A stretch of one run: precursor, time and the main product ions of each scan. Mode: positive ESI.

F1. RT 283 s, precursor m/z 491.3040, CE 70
74.0970(30), 114.0891(7), 140.0681(100)

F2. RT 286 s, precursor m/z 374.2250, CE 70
74.0970(56), 114.0891(12), 140.0681(100)

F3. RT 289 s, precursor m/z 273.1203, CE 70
54.9352(16), 74.0970(29), 130.0631(70), 156.0420(100)

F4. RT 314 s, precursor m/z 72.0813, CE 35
56.0502(2), 57.0580(24), 72.0814(100)

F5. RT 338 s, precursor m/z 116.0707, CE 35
70.0657(100), 116.0708(31)

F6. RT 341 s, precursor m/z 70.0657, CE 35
68.0502(2), 70.0657(100)

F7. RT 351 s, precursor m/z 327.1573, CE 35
98.9845(22), 135.9854(8), 212.0949(100), 302.1893(10)

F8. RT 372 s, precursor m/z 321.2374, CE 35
60.0815(3), 101.0600(5), 160.1331(100), 162.1122(3)

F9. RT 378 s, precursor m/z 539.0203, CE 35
163.9777(100)

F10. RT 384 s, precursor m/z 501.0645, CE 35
126.0220(100), 167.0487(2), 251.0356(3)

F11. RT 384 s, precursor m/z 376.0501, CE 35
108.0117(2), 126.0220(100), 167.0482(2)

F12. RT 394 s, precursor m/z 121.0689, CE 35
55.7299(35), 59.9346(35), 60.3602(39), 60.5214(33), 61.7093(37), 66.5691(39), 67.0547(60), 81.0703(100), 90.6552(42), 111.3655(41), 113.1719(40), 115.2699(42)

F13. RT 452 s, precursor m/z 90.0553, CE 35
70.0659(9), 72.0814(100), 74.0353(5), 90.0554(21)

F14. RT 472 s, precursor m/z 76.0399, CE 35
51.8301(22), 58.0658(54), 59.0781(26), 63.7686(25), 72.4713(27), 74.4006(27), 76.0398(100)

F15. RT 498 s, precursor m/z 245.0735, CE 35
75.0537(18), 76.8949(21), 85.0291(32), 125.1078(23), 171.1150(25), 245.0755(100)

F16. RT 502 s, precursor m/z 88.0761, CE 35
50.5479(3), 51.1017(4), 60.3457(4), 61.6037(3), 72.0814(100), 76.8415(5)

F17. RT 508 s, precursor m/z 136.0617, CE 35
136.0215(23), 136.0617(100), 136.1124(1)

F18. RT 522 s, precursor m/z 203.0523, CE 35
55.5670(15), 59.1706(14), 60.5853(13), 65.5256(18), 80.1218(15), 112.3242(17), 203.0526(100)

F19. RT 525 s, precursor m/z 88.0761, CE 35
68.9940(4), 70.0658(7), 72.0814(100), 82.7458(5)

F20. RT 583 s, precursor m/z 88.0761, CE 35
70.0658(25), 88.0762(100)

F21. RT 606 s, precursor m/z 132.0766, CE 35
86.0603(21), 90.0555(100), 132.0771(65)

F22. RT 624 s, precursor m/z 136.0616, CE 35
91.0550(2), 136.0617(100)

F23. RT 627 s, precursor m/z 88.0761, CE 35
70.0658(22), 86.0949(1), 88.0761(100)

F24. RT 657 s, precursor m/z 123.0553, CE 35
81.0707(15), 123.0553(100)

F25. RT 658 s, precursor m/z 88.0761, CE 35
62.9704(1), 70.0657(27), 88.0761(100)

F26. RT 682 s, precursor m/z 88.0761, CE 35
70.0657(21), 88.0761(100)

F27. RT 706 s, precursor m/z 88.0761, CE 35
70.0657(25), 88.0762(100)

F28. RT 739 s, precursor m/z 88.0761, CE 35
68.9787(1), 70.0657(27), 88.0762(100)

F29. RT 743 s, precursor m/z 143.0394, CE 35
74.9824(4), 97.0080(14), 102.0131(8), 120.0237(100), 143.0395(80)

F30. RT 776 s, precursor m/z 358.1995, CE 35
212.0950(100)

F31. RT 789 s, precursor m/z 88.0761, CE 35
70.0658(29), 74.8898(1), 88.0761(100)

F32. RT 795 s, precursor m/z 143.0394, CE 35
52.9246(3), 97.0080(11), 102.0129(6), 120.0237(100), 143.0395(73)

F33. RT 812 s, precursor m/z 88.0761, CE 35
70.0658(23), 77.0500(1), 88.0762(100)

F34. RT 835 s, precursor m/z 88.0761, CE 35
70.0658(24), 81.0096(1), 88.0761(100)

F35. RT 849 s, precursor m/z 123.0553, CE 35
81.0704(26), 123.0556(100)

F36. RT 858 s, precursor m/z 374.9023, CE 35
57.3974(60), 59.6004(80), 61.7856(64), 80.2408(67), 91.2357(100), 155.7609(74), 295.7255(79), 338.8823(92), 343.4424(86)

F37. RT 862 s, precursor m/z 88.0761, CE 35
54.0132(1), 55.9586(1), 70.0658(27), 77.8904(1), 88.0761(100)

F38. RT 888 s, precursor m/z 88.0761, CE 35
57.8962(1), 70.0657(22), 72.8849(1), 82.9665(1), 88.0761(100)

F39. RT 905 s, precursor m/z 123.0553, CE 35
67.0550(14), 95.0861(24), 123.0552(100)

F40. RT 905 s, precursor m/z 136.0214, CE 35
72.0026(3), 82.9233(3), 136.0214(100)

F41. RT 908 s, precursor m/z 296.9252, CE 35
185.0990(13), 260.9044(15), 278.9157(100), 296.9254(38)

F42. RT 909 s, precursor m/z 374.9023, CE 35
53.2964(81), 59.8380(72), 62.5724(71), 63.9467(76), 75.1604(87), 76.1180(92), 77.2641(75), 84.0336(93), 96.5999(90), 126.8176(80), 139.5346(79), 143.8399(100)

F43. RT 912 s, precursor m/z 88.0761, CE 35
70.0658(25), 71.0890(1), 72.1034(1), 88.0762(100)

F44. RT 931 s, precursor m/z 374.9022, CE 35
53.3801(36), 65.1860(37), 79.5770(39), 96.4577(42), 106.8362(51), 118.1648(45), 126.8826(44), 301.4905(46), 338.8824(100)

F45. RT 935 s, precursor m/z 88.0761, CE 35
70.0658(25), 83.0015(1), 88.0761(100)

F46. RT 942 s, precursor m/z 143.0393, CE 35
78.9974(3), 97.0080(15), 102.0132(5), 120.0237(100), 143.0396(70)

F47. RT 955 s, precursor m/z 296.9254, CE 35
91.0597(9), 278.9157(100), 280.3330(9), 296.9251(11)

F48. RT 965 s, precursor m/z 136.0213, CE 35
60.2951(4), 64.3431(4), 72.2551(4), 111.7410(4), 115.5785(4), 119.7427(4), 136.0215(100)

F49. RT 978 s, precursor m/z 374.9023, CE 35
50.4952(43), 60.8876(45), 62.3946(48), 67.9183(40), 71.7342(55), 80.5671(45), 84.2001(47), 92.5736(52), 94.5031(56), 130.6274(67), 136.5455(45), 225.3253(55), 338.8838(100)

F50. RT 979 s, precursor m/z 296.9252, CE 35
90.8599(13), 106.9731(13), 278.9156(100), 296.9277(27)

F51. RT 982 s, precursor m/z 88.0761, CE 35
70.0657(26), 88.0762(100)

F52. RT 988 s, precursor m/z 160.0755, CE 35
60.0816(39), 74.0758(29), 103.0394(100), 120.1477(34)

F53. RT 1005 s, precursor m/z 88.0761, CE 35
59.8449(1), 70.0657(26), 85.2402(1), 88.0761(100)

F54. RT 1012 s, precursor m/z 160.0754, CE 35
54.2973(29), 60.0815(68), 72.3788(30), 75.5876(36), 85.0285(44), 88.5461(32), 103.0393(100), 130.5145(35), 140.5707(36)

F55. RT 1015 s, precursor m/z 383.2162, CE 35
52.9961(4), 165.1383(6), 173.0805(5), 193.1335(100)

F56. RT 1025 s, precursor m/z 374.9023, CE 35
52.7152(65), 53.6070(67), 54.6132(67), 58.7142(65), 78.4140(96), 91.2368(100), 103.4967(71), 130.2028(79), 274.4085(80)

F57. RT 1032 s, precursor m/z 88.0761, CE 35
55.9805(1), 70.0657(26), 88.0761(100)

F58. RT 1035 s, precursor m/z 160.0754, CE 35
53.8176(48), 60.0814(57), 66.2254(53), 86.3271(50), 103.0392(100), 151.8072(65)

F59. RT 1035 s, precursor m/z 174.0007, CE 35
58.4238(27), 58.4355(29), 72.4501(25), 83.6523(25), 117.6349(32), 122.8486(30), 139.6477(33), 174.0012(100)

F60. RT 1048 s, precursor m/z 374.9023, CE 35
51.2609(72), 79.2580(68), 85.0600(71), 91.2352(93), 95.6343(77), 202.3773(78), 248.3734(75), 338.8811(100)

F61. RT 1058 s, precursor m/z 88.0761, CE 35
70.0658(24), 88.0762(100)

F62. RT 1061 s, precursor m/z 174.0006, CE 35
52.6149(23), 68.0769(31), 81.7890(28), 114.1962(39), 147.2157(33), 174.0017(100)

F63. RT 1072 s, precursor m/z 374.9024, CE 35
60.3219(38), 91.2366(48), 94.2747(38), 111.6770(36), 119.3877(36), 120.3322(55), 136.6589(35), 193.4725(42), 338.8816(100)

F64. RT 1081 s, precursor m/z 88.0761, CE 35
70.0658(27), 75.9513(1), 88.0762(100)

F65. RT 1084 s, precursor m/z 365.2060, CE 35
53.9230(4), 193.1337(100), 259.8489(7), 332.7342(7)

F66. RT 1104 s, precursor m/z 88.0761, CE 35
70.0658(26), 88.0762(100)

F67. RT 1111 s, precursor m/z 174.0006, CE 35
84.9761(52), 108.0767(50), 112.0473(51), 174.0007(100)

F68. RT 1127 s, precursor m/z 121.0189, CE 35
67.0541(55), 77.6021(58), 81.0703(100), 90.6163(56), 96.7414(59), 104.8807(64)

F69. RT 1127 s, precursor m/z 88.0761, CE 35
70.0657(27), 88.0761(100)

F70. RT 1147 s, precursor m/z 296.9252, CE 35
56.2051(7), 57.4462(6), 67.5097(7), 91.2353(8), 110.3658(9), 133.1485(8), 278.9149(100), 296.9267(24)

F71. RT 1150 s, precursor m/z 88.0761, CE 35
51.9104(1), 67.8933(1), 70.0657(26), 88.0761(100)

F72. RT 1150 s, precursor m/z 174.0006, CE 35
69.4555(31), 74.0364(33), 74.1685(28), 91.6437(29), 105.7487(41), 107.6850(38), 109.6983(33), 162.4851(33), 174.0013(100)

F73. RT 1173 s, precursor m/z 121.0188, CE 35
81.0705(69), 83.0718(41), 95.0858(100), 96.0450(51), 100.0433(40), 103.8957(40)

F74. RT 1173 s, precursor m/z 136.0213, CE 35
50.0238(4), 63.7739(4), 72.6930(4), 114.7079(4), 130.2267(3), 136.0214(100)

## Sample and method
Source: Mus musculus
Mass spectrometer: Thermo Q Exactive Orbitrap
Genotype: wild type
Material: placenta
Method: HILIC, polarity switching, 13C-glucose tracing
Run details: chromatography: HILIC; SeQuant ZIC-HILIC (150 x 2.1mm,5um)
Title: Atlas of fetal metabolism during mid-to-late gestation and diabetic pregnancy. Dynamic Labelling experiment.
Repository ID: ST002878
